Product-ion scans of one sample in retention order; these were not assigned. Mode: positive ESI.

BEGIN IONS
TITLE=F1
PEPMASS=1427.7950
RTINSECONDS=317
346.1761 345
397.2441 182
445.2455 999
446.2473 209
624.3705 196
756.4281 290
757.4386 105
841.4799 373
842.4883 192
912.5222 233
983.5612 146
984.5568 127
1068.6127 411
1069.6187 230
END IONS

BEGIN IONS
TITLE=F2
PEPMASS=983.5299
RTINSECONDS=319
199.1072 157
334.1765 999
335.1792 289
346.1769 520
347.1792 169
360.1917 411
361.1949 165
445.2448 810
446.2479 360
516.2830 194
542.2986 274
543.3017 182
638.3884 329
639.3912 227
END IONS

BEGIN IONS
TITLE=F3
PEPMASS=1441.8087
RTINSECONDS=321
123.0787 110
346.1760 365
397.2451 204
445.2464 999
446.2470 281
638.3751 227
756.4215 181
841.4818 318
842.4932 206
912.5211 206
983.5554 117
984.5520 176
1082.6332 264
1083.6328 194
END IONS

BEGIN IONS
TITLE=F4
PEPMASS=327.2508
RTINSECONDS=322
95.0831 152
109.0654 111
109.1031 99
111.0814 164
123.0781 135
125.0956 76
133.1029 82
137.0964 113
167.0682 88
177.1273 98
181.0845 124
183.0590 78
255.1173 103
327.2513 999
END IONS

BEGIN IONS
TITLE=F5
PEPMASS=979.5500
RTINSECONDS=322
334.1766 999
335.1770 227
346.1758 351
360.1908 407
397.2456 144
445.2469 515
446.2458 155
457.2434 112
459.2592 260
516.2817 266
542.3012 381
543.3032 125
624.3746 248
638.3865 190
END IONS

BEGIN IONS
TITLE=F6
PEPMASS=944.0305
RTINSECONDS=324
199.1073 138
277.1548 999
278.1584 193
346.1767 403
347.1797 91
360.1919 231
397.2449 116
445.2452 601
446.2489 158
539.3187 101
542.2974 169
624.3717 308
625.3755 98
841.4828 134
END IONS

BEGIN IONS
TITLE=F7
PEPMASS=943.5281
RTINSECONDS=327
199.1079 279
277.1556 561
294.1805 233
318.1805 145
346.1761 777
347.1806 155
360.1917 227
445.2454 999
446.2446 311
471.2560 197
624.3685 256
653.3670 183
654.3683 147
841.4805 169
END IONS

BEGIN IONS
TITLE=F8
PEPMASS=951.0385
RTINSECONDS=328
199.1072 108
277.1547 999
278.1576 160
346.1762 480
347.1788 100
360.1921 194
397.2443 123
445.2446 658
446.2474 172
539.3197 116
542.2969 112
638.3873 317
639.3904 110
841.4825 104
END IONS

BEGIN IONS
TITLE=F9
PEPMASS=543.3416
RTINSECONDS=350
123.0417 126
123.0789 47
137.0573 46
149.0736 49
181.0832 113
221.1169 69
334.2727 58
374.2108 48
407.2408 999
408.2445 264
487.2762 54
541.2681 45
541.3712 47
543.3415 716
END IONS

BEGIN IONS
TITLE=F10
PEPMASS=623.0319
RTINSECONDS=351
123.0422 67
237.1115 61
329.9551 57
331.9586 91
393.9689 153
413.9755 70
415.9693 66
455.9888 164
475.9937 182
477.9876 187
540.0052 798
541.0131 66
558.0161 300
623.0322 999
END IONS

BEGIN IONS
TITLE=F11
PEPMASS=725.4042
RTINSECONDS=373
123.0405 258
193.0840 209
195.0972 149
209.0438 999
209.0773 143
235.1295 126
237.1107 183
253.1046 165
287.0891 160
299.0548 160
311.1464 137
325.1614 157
381.1886 123
723.4027 128
END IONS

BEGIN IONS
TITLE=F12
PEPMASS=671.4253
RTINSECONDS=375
123.0401 19
137.0555 26
151.0731 16
181.0835 22
209.0785 19
255.1210 24
329.1577 25
360.2150 350
361.2181 91
407.2408 357
408.2453 88
615.3596 34
669.4053 20
671.4245 999
END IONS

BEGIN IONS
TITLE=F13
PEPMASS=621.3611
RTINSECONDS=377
123.0405 19
331.9537 29
393.9695 25
413.9790 27
455.9894 27
475.9937 25
477.9861 46
519.2928 34
521.3104 64
540.0063 167
558.0152 43
565.2998 22
619.4380 34
621.3615 999
END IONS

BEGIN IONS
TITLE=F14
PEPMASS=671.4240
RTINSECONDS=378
217.0487 119
271.0602 999
272.0633 169
285.0770 145
360.2140 369
361.2189 83
363.3042 78
407.2402 356
417.1701 200
450.2695 81
509.2339 99
541.2965 166
633.3582 90
671.4255 458
END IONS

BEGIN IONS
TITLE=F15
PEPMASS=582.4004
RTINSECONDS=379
169.0497 193
179.0340 268
204.1378 231
230.1172 999
231.1205 150
232.1331 867
248.1281 186
258.1124 136
276.1231 835
277.1254 150
294.1335 232
302.1026 498
304.1180 311
322.1280 438
END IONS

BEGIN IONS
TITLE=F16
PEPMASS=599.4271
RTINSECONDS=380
123.0423 199
137.0558 147
179.0665 138
181.0815 138
209.0786 133
230.1176 691
237.1087 139
276.1223 388
302.1013 271
322.1306 144
329.1566 147
472.2260 149
546.3037 999
547.3074 178
END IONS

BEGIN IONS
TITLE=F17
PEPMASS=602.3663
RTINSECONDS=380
123.0408 45
209.0812 25
237.0928 28
251.1091 31
253.1051 21
255.1181 27
279.0992 26
279.1561 25
329.1584 45
353.1749 65
546.3051 128
547.3080 59
548.3184 28
602.3668 999
END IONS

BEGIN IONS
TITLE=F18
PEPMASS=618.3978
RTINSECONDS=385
123.0432 29
137.0568 29
295.0953 29
329.1549 29
369.1708 42
455.9885 30
477.9872 46
540.0062 120
558.0209 35
560.3142 28
562.3388 65
563.3413 31
616.3814 297
618.3986 999
END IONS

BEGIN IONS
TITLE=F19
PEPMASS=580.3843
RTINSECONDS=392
202.1227 72
228.1005 65
246.1107 84
302.1747 250
330.1708 200
348.1803 125
362.2341 162
376.2464 75
404.2430 286
405.2452 66
478.3163 201
479.3204 75
524.3237 83
580.3857 999
END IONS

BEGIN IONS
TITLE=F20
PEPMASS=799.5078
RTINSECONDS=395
123.0401 24
137.0571 22
151.0736 30
184.0732 28
279.1562 106
280.1602 28
360.2155 30
407.2406 335
408.2427 82
488.2975 258
489.3001 83
663.4077 140
664.4086 59
799.5079 999
END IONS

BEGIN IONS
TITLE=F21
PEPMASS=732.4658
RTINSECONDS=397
602.3293 6
676.4020 52
677.4055 19
730.4499 78
732.4661 999
END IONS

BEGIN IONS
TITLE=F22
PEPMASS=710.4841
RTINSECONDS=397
284.1282 716
286.1432 481
302.1392 799
312.1234 258
314.1374 227
330.1337 999
332.1478 203
348.1441 681
358.1275 292
376.1386 969
377.1425 198
386.1959 439
394.1503 266
404.2071 304
END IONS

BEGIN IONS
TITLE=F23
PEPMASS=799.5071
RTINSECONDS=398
123.0414 130
184.0732 165
195.0985 133
255.1162 125
407.2406 290
429.2045 162
430.2027 121
488.2952 228
504.2775 190
577.3532 201
578.3541 342
579.3554 127
652.4278 131
799.5104 999
END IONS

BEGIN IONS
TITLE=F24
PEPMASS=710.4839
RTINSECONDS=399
256.1341 309
284.1279 879
286.1432 459
302.1388 741
312.1232 269
330.1338 999
348.1454 516
358.1295 262
358.2030 512
374.1232 533
376.1391 724
386.1958 827
404.2065 261
460.2695 274
END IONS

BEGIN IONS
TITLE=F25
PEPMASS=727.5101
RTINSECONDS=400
123.0402 433
181.0813 316
197.0774 357
237.1100 310
279.1577 378
329.1568 274
369.1879 361
385.1798 359
386.1922 286
387.1991 299
674.3873 999
675.3922 376
724.4626 546
725.4686 354
END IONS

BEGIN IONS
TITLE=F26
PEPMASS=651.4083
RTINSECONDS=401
123.0392 34
123.0804 29
181.0859 32
195.1003 31
209.0780 31
223.0954 34
237.1127 32
255.1196 36
295.1534 37
593.3315 60
595.3455 68
648.4355 37
649.3932 641
651.4088 999
END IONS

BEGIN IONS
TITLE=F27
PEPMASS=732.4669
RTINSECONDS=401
123.0402 49
137.0564 30
181.0835 22
184.0735 75
197.0778 38
223.0969 20
237.1093 20
255.1192 28
277.1416 18
279.1578 28
674.3846 26
676.4009 48
730.4525 370
732.4662 999
END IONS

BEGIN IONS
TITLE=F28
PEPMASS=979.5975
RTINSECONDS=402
123.0404 152
123.0798 143
137.0564 221
195.1006 178
197.0807 186
255.1194 171
365.1941 144
369.1874 174
443.2319 171
560.3947 230
627.3927 145
976.5963 999
977.6058 536
979.5952 905
END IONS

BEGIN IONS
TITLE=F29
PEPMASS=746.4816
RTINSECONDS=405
123.0402 25
181.0826 24
195.0995 21
255.1220 19
308.2939 31
353.1586 38
353.1935 24
357.1528 25
453.1905 23
685.4666 20
688.4029 24
690.4189 48
744.4660 626
746.4812 999
END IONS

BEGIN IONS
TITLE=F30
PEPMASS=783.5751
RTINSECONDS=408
122.0950 209
123.0403 384
137.0561 235
184.0730 999
193.0830 160
195.0993 182
235.1330 160
253.1032 159
255.1163 197
351.1805 161
385.1847 159
391.2831 152
393.2949 375
413.2654 404
END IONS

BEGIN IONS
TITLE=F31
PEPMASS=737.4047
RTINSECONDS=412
217.0487 101
269.0447 24
297.0391 999
298.0422 158
299.0449 22
343.0814 696
344.0852 116
375.3055 76
376.3105 29
END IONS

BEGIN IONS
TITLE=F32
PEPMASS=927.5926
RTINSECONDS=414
91.0399 20
151.0725 38
219.1229 38
255.1188 18
266.1487 51
279.1579 31
347.2146 18
407.2415 185
408.2449 41
616.3835 182
617.3842 62
618.3876 18
663.4113 39
927.5932 999
END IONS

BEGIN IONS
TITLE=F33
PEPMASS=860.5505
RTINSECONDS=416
804.4885 30
805.4933 11
858.5361 70
860.5508 999
END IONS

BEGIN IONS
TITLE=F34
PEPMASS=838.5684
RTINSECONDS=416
338.1389 204
356.1487 313
374.1609 194
384.1436 510
402.1548 999
403.1553 207
420.1661 398
430.1502 244
440.2065 185
448.1600 503
458.2176 479
504.2241 227
514.2812 336
515.2819 142
END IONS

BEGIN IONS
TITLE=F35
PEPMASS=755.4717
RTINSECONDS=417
123.0410 36
137.0554 22
181.0857 33
184.0724 42
195.0993 32
209.0813 24
237.1074 25
319.0808 34
357.1317 28
375.1429 28
431.2030 25
699.4114 35
753.4604 56
755.4708 999
END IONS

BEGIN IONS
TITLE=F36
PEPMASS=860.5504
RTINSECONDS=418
802.4709 8
804.4882 28
805.4914 12
858.5348 247
860.5502 999
END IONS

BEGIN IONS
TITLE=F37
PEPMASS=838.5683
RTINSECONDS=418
310.1444 158
338.1385 377
356.1480 356
374.1592 176
384.1456 527
402.1551 999
403.1574 195
420.1656 374
430.1507 235
440.2057 216
448.1613 420
458.2163 477
504.2240 204
514.2800 423
END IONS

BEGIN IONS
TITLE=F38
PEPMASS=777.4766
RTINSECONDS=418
137.0560 23
181.0848 14
195.0987 17
197.0792 15
255.1213 17
295.1144 17
399.1981 17
721.4149 60
722.4210 13
723.4328 36
724.4331 18
774.5163 57
775.5146 43
777.4774 999
END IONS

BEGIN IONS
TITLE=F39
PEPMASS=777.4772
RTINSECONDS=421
123.0412 13
181.0839 9
279.1571 13
329.1534 10
405.2255 11
433.2233 10
649.3596 9
721.4129 58
722.4159 18
723.4285 36
724.4315 15
774.5127 47
775.5179 29
777.4769 999
END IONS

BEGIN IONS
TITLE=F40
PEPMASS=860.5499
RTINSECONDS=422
123.0419 66
137.0571 43
179.0697 29
181.0809 28
195.0984 50
197.0771 32
239.1233 26
255.1188 47
295.1504 38
329.1591 26
365.1913 37
415.1833 30
858.5333 103
860.5486 999
END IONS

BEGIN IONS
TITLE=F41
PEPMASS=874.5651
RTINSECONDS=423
816.4900 28
818.5053 22
872.5507 791
874.5656 999
END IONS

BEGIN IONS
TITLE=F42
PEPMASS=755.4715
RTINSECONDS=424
123.0413 25
184.0728 27
195.0981 21
209.0781 21
257.0827 66
275.0901 18
303.1593 20
331.1535 44
359.1511 21
405.2298 44
433.2215 26
479.3020 18
699.4078 34
755.4712 999
END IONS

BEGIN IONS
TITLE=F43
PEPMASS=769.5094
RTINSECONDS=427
269.0803 295
287.0908 366
305.1025 201
315.0860 623
333.0974 999
334.0985 236
343.1541 274
351.1065 536
361.0904 215
371.1488 440
379.1018 627
389.1585 712
435.1640 207
445.2223 722
END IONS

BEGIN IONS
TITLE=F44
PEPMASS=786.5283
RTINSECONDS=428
181.0823 399
184.0726 798
269.0803 530
300.1594 389
333.0967 548
343.1550 431
346.1657 999
351.1053 394
389.1593 460
417.2272 491
445.2236 654
519.2988 510
726.4925 734
735.4295 889
END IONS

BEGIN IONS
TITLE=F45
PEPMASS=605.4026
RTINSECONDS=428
122.0966 144
123.0408 155
137.0562 219
179.0682 119
197.0782 200
225.0743 448
255.1194 114
433.2597 109
490.3114 154
493.2746 170
545.3823 166
602.4404 452
603.4439 367
605.4063 999
END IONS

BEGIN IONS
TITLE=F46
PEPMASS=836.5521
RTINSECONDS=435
123.0409 63
197.0799 48
267.1196 55
484.2695 47
586.3396 59
632.3341 57
632.4207 48
660.4130 68
688.4049 314
689.4093 224
734.4849 70
735.4836 51
762.4813 64
836.5513 999
END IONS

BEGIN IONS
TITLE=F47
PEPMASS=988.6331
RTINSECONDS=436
932.5671 15
933.5759 6
986.6185 159
988.6329 999
END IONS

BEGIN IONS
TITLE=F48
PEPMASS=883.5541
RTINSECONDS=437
123.0399 18
123.0810 14
137.0576 34
164.0782 17
181.0827 16
197.0779 17
253.1042 22
267.1208 15
329.1579 14
453.2173 15
827.4919 26
881.5411 97
881.6317 39
883.5549 999
END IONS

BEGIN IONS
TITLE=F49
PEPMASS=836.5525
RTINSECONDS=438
468.2729 46
484.2715 61
486.2834 49
512.2658 62
530.2744 47
558.3442 52
586.3392 96
660.4150 52
688.4059 212
689.4120 101
734.4869 111
735.4858 44
762.4771 55
836.5513 999
END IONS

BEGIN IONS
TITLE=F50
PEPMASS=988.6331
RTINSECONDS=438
195.1003 13
255.1218 11
932.5694 17
986.6170 446
988.6342 999
END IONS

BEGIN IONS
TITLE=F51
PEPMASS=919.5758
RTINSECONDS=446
123.0420 5
137.0558 5
237.1104 6
255.1176 6
863.5089 22
864.5169 13
919.5753 999
END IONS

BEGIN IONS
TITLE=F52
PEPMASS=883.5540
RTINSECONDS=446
123.0410 21
137.0569 12
181.0813 9
197.0773 11
267.1170 9
281.0962 10
307.1534 8
483.2541 9
827.4888 26
828.4946 10
881.4392 8
881.4745 8
881.5502 15
883.5539 999
END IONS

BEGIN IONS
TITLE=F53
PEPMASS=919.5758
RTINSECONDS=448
863.5132 25
864.5187 12
919.5750 999
END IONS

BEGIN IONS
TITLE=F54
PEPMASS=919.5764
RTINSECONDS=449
279.1570 7
313.2748 5
863.5118 25
864.5165 12
916.6110 9
919.5758 999
END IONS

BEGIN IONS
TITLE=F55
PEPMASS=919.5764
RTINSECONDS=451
123.0400 5
266.1470 8
313.2726 6
337.2728 8
407.2426 5
863.5117 24
864.5145 11
916.6089 17
917.6182 11
919.5759 999
END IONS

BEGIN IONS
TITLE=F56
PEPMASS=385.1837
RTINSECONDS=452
97.0653 184
121.0609 352
123.0403 598
137.0563 190
138.0617 261
179.0666 247
181.0831 339
183.0613 549
195.1012 139
197.0795 140
237.1082 170
255.1205 999
256.1196 119
385.1861 173
END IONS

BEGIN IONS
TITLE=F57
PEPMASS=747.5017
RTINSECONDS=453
123.0415 16
137.0565 21
181.0820 19
197.0791 20
209.0780 17
253.1044 17
255.1180 19
329.1560 15
369.1884 14
387.1988 20
403.1946 15
691.4410 28
745.4854 80
747.5016 999
END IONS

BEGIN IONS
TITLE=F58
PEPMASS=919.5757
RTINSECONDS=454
123.0389 30
183.0600 33
195.0973 36
197.0815 30
211.0942 42
221.1121 31
223.0967 30
237.1096 43
255.1179 46
295.1516 29
341.1553 37
916.6159 91
917.6213 121
919.5748 999
END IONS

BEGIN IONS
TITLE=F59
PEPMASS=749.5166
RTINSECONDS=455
122.0979 15
123.0403 23
137.0574 23
255.1182 25
311.1473 13
329.1558 11
385.1817 14
387.1971 11
691.4349 20
693.4553 38
694.4556 11
746.4923 18
747.5021 482
749.5164 999
END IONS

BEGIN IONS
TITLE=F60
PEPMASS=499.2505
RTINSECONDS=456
122.0950 299
123.0405 999
165.0512 234
179.0664 303
181.0835 536
193.0847 238
195.0989 503
197.0804 434
223.0925 300
235.1297 332
237.1111 459
251.1217 238
255.1194 435
295.1523 344
END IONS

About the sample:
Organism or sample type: Pseudogymnoascus pannorum
Instrument: impact HD
Preparation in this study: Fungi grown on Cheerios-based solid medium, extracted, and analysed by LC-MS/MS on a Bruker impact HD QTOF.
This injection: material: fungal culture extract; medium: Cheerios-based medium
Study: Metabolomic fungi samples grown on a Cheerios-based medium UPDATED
